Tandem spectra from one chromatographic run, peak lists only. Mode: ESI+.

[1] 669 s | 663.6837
336.0190 62
336.9017 16
355.7811 6
449.0577 26
467.0375 8
492.9283 6
523.2554 7
524.4530 6
543.2460 36
544.3237 12
545.1724 6
549.1407 100
550.1560 30
580.0288 6
604.5225 6
619.3181 7
644.5633 7
647.2244 12

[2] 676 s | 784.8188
244.0240 73
397.4728 36
449.0593 100
451.0617 58
452.0395 51
555.1104 77
556.0722 37
600.3656 35
612.5068 38
619.9626 47
628.3529 38
633.3029 36
680.3030 56
701.0810 36
701.3102 38
703.2759 45
766.1689 41
766.4041 40

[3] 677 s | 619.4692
499.1684 100
500.1598 29
501.1690 8
536.9294 5
539.1851 13
540.2971 3

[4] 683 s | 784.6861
279.0530 96
396.9021 56
475.2030 52
503.1780 49
503.9537 71
515.1467 55
526.3042 72
529.1782 65
538.6159 54
629.3973 71
645.8041 56
703.1342 58
704.1818 100
712.3657 84
725.4593 59
748.3251 81
764.5220 69
775.8658 50

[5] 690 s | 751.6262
326.0081 5
455.1089 9
473.1523 10
512.1486 5
522.2225 5
586.1168 4
631.3367 100
632.3636 52
633.3113 8
661.2991 16
662.2404 6
668.0064 7
709.2286 16
711.1255 6
711.3839 5
734.3998 6
735.1076 5
749.3494 5

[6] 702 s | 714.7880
366.0467 3
384.9702 3
638.3472 3
640.3470 45
641.3180 26
666.3776 5
694.4261 4
695.4766 7
696.3636 100
697.3684 32

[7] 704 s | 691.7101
313.1640 7
360.0176 7
378.1157 11
379.0334 25
453.0424 33
454.1463 5
523.6055 6
524.1925 74
524.6866 100
525.1737 42
525.6278 30
526.2915 12
546.2722 6
549.2568 6
573.3890 7
618.3253 6
673.3987 13
674.2841 5

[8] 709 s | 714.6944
313.0287 5
324.9737 4
435.0118 4
436.0178 4
484.3367 4
516.2094 3
575.3212 6
640.3233 52
641.3154 24
643.3147 3
666.0600 5
672.4600 3
695.3499 8
696.3925 100
697.3368 37
697.4797 9

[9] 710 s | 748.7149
280.9872 5
342.9836 5
353.1049 6
448.9017 4
461.9667 8
493.0750 9
493.9837 5
510.0436 100
511.0407 33
512.0206 7
591.4688 12
592.4013 7
666.3580 5
700.4532 7
711.2119 4
729.2932 6
729.5229 4
731.4728 6

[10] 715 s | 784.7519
315.9295 21
481.0077 22
501.1462 26
538.2113 22
595.0455 25
611.2245 26
668.4049 27
701.2124 31
701.8276 22
715.4901 26
729.2323 21
730.5228 19
748.6058 50
766.9019 19
767.5179 20
769.3347 20
782.5007 61
782.9500 100

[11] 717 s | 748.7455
435.8784 29
440.9280 28
467.0115 39
493.0511 39
503.1789 31
509.9919 100
510.8931 28
593.0869 42
631.2412 35
648.2177 31
659.4307 48
665.1960 28
666.6169 26
690.5578 27
721.4595 39
729.3029 78
731.4008 35
731.9163 27

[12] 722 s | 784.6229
284.9282 44
442.9935 44
528.2655 43
565.3071 47
598.5228 51
701.0831 53
701.3410 85
703.3018 93
715.5850 49
722.3665 44
727.1783 76
748.4660 47
752.2408 66
765.7014 100
766.4438 57
767.1923 92
767.4851 54
782.3699 68

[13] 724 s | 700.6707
282.1164 4
442.1656 4
631.2333 6
646.5904 3
664.5808 15
665.6125 7
682.5594 100
683.5666 45
684.5753 10

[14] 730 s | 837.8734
489.1414 17
511.0571 17
652.2405 14
654.4832 15
754.4158 13
755.2068 44
755.4597 29
756.1230 20
756.4952 31
757.4454 100
763.6108 18
764.4124 15
777.4366 35
779.5780 33
815.1783 13
819.4756 18
827.4283 13
836.1472 18

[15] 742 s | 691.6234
229.0254 46
381.9280 33
394.0124 37
428.0536 36
464.2404 29
506.0845 33
519.2098 31
546.2810 30
549.4062 100
563.1531 39
591.3571 44
604.3823 46
608.3778 29
631.2499 47
632.4763 37
672.4501 32
673.2709 55
674.2695 37

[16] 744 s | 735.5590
322.2724 17
416.9076 14
456.8993 14
479.9999 14
629.3198 14
634.2910 100
635.1993 37
636.1552 48
647.2083 13
654.3110 19
665.2897 15
679.3193 13
699.2493 27
700.2772 19
716.4694 21
717.3116 19
718.1691 20
721.1782 13

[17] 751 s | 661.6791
304.0219 85
333.0843 50
381.0843 52
382.1578 58
405.0711 75
448.1068 55
495.0813 57
509.1474 48
536.3661 66
543.2152 61
551.1193 76
564.3341 50
601.3481 100
602.2184 69
605.3021 86
616.1952 62
625.4299 47
644.5216 77

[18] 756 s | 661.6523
273.2737 43
283.0122 45
406.0219 42
447.2001 53
512.4302 37
520.3856 43
524.0537 32
534.2808 71
551.0841 35
602.5150 37
607.3250 39
620.3189 79
630.2106 48
630.5150 100
631.3265 68
642.4990 44
643.4680 71
644.3060 39

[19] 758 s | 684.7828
282.1379 5
283.1768 4
648.3091 4
648.5609 6
666.6306 100
667.6210 41
668.6265 11

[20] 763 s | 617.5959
250.0530 52
285.1960 51
286.9520 63
322.8967 45
339.1175 39
352.1318 98
360.0529 72
362.9592 46
460.2898 48
469.0848 37
475.0845 62
479.2406 37
518.4329 100
521.1146 88
541.2406 56
547.8978 44
563.5219 40
600.4216 66

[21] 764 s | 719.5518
436.0855 66
447.9981 64
480.1661 74
489.9975 41
532.1260 40
547.1809 63
574.3158 45
577.3198 100
577.6827 57
582.3346 70
591.2726 41
626.3674 62
647.2211 41
673.2200 53
700.2169 58
700.5218 71
701.2766 64
702.4471 60

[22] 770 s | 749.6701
341.1050 100
391.0395 20
406.9725 16
482.1693 19
567.5220 18
567.7357 15
568.2313 29
568.8062 34
569.2238 30
569.7720 18
593.0786 13
621.2468 16
705.3455 13
709.2546 68
731.3710 13
731.5311 14
732.3816 19
747.5176 30

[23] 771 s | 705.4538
232.8970 23
306.9651 13
336.9593 14
339.7406 15
436.9433 16
450.9992 20
503.3351 15
519.1772 14
546.3967 16
606.2407 18
623.3010 24
646.4023 19
667.2993 14
668.4055 19
685.4058 25
688.4259 16
689.3828 19
703.4068 100

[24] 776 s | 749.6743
312.9997 8
392.0541 5
421.0135 6
452.0359 8
478.2718 5
481.1505 8
565.2715 7
568.5574 6
593.2133 8
609.4933 5
636.9601 10
688.5395 5
689.3131 8
690.3864 10
705.2780 6
709.2609 100
730.3713 7
732.3860 10

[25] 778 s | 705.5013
288.2728 10
350.0961 13
366.9286 9
380.0168 14
465.1321 12
467.0843 10
535.1363 12
540.7723 10
562.1783 15
624.2988 17
668.3278 10
669.3403 11
670.2914 13
674.5262 10
685.3491 10
685.5430 14
687.3976 20
703.4675 100

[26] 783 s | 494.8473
242.1978 8
268.0427 5
270.1494 100
271.1768 22
298.1956 12

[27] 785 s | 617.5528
282.1490 37
290.9280 48
334.0312 31
359.9720 28
360.3990 28
361.1697 33
401.2806 38
436.9248 40
449.1380 65
455.0606 56
471.1334 27
505.3038 33
535.1226 100
537.1499 32
557.2769 37
599.3557 55
600.3861 47
604.3989 25

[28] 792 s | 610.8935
223.0843 3
255.0226 6
282.1773 3
283.1121 100
284.0176 16
284.1951 5
285.2484 4
310.2604 5
311.1320 10
330.1485 6
564.0231 3
573.3562 5
592.3539 12
593.2217 6
594.3588 8

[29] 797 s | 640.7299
283.1104 100
284.0861 11
285.2303 9
291.0536 6
311.0451 7
314.8531 7
327.1806 8
338.9906 9
358.2092 7
359.9924 8
367.9132 7
456.9594 6
479.3043 16
500.1164 6
580.2062 8
594.1470 5
622.3273 11
623.4808 9

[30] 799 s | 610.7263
213.1468 10
283.1024 100
284.0461 18
311.1896 13
326.1727 15
357.0846 14
416.1155 12
439.1173 10
526.0709 27
527.1606 69
528.1182 52
529.1155 13
549.2222 13
551.3330 13
575.1779 11
591.3625 9
592.1227 11
592.4471 11

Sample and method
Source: Fungi
Mass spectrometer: amaZon X
Preparation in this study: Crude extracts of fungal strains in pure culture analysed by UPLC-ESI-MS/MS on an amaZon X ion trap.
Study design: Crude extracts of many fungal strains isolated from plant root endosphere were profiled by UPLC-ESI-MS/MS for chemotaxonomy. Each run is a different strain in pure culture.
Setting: root endosphere isolate
Method: UPLC-ESI-MS/MS, amaZon X
Material: crude extract of pure fungal culture
Project: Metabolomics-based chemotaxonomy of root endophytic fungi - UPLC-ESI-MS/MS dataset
